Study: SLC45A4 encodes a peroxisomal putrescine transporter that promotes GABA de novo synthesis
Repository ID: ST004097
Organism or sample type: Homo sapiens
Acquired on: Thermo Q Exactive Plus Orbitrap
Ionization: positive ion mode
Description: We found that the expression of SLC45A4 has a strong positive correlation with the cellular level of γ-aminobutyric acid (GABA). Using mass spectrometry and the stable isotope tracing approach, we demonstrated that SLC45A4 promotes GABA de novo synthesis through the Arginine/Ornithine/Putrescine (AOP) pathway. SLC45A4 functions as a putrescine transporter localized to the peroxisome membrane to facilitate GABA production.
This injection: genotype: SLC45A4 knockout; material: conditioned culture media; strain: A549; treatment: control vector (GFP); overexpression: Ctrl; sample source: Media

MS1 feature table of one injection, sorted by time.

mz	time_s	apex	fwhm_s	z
261.131	764	3.9e4	5	-
256.154	764	3.7e4	9	-
226.165	764	3.8e4	26	-
177.038	765	5.7e4	143	-
176.139	765	1.9e5	154	-
252.171	765	6.3e4	66	-
131.082	765	4.2e4	30	-
94.066	766	4.1e4	18	-
183.113	767	3.8e4	10	-
241.050	767	6.4e4	46	-
460.276	767	5.5e4	148	-
222.055	767	4.2e4	30	-
197.090	768	6.6e4	355	-
205.107	768	3.7e4	7	-
129.139	769	3.7e4	13	-
208.935	769	4.6e4	88	-
167.107	769	3.8e4	5	-
134.118	770	4.5e4	67	-
451.288	771	4.1e4	9	-
231.084	771	7.4e4	196	-
186.995	771	6.1e4	51	-
131.056	771	4.3e4	34	-
157.170	771	5.3e4	224	-
147.169	771	4.3e4	28	-
76.076	773	3.7e4	6	-
117.030	773	4.4e4	65	-
97.065	773	3.8e4	8	-
222.005	773	7.5e4	48	-
168.946	774	4.4e4	16	-
157.083	774	4.3e4	35	-
184.046	774	4.2e4	27	-
203.223	774	5.4e4	30	-
167.049	775	6.1e4	47	-
371.252	775	4.1e4	4	-
451.288	775	4.0e4	6	-
224.121	775	4.0e4	2	-
152.203	775	1.4e5	36	-
200.023	775	9.3e4	43	-
372.259	775	4.5e4	31	-
280.954	776	4.5e4	35	-
245.099	776	4.2e4	39	-
262.982	776	5.4e4	35	-
166.052	776	4.7e4	29	-
219.110	777	9.1e4	48	-
158.097	778	4.0e4	47	-
225.073	779	6.1e4	118	-
247.004	779	5.5e4	33	-
150.113	779	4.4e4	58	-
206.078	779	3.7e4	15	-
111.017	779	4.5e4	53	-
370.244	779	3.7e4	7	-
309.217	779	3.7e4	3	-
155.076	781	3.9e4	14	-
184.889	781	7.2e4	49	-
131.082	783	4.6e4	68	-
87.067	783	7.1e4	66	-
120.102	783	5.2e4	82	-
224.121	784	3.8e4	6	-
117.066	784	5.0e4	127	-
168.946	785	3.8e4	7	-
206.028	785	3.9e4	16	-
205.107	785	4.0e4	16	-
150.113	786	3.8e4	5	-
155.107	787	3.9e4	1	-
200.989	788	5.4e4	34	-
215.053	788	4.2e4	11	-
126.055	788	3.7e4	3	-
258.103	788	3.7e4	2	-
240.108	788	4.3e4	11	-
142.086	789	5.0e4	63	-
160.097	789	5.0e4	132	-
204.123	789	4.3e4	9	-
206.102	789	4.2e4	49	-
584.356	789	3.9e4	4	-
650.396	789	3.7e4	10	-
197.128	789	3.9e4	9	-
157.050	790	4.3e4	48	-
76.076	790	3.9e4	24	-
113.054	790	3.9e4	3	-
201.037	790	4.1e4	11	-
222.149	791	4.0e4	28	-
182.082	791	3.8e4	2	-
158.067	791	5.1e4	70	-
302.196	791	4.2e4	22	-
392.287	791	4.1e4	16	-
169.086	791	3.9e4	13	-
162.076	791	1.1e5	38	-
256.154	792	4.7e4	90	-
226.034	792	7.7e4	143	-
153.091	792	3.8e4	19	-
155.107	792	3.8e4	19	-
162.113	792	3.8e4	6	-
207.086	793	3.8e4	13	-
183.077	793	4.1e4	16	-
164.921	793	4.0e4	18	-
156.949	793	7.9e4	116	-
243.064	793	3.8e4	9	-
148.061	794	5.6e4	46	-
296.170	794	5.5e4	574	-
146.092	794	4.6e4	75	-
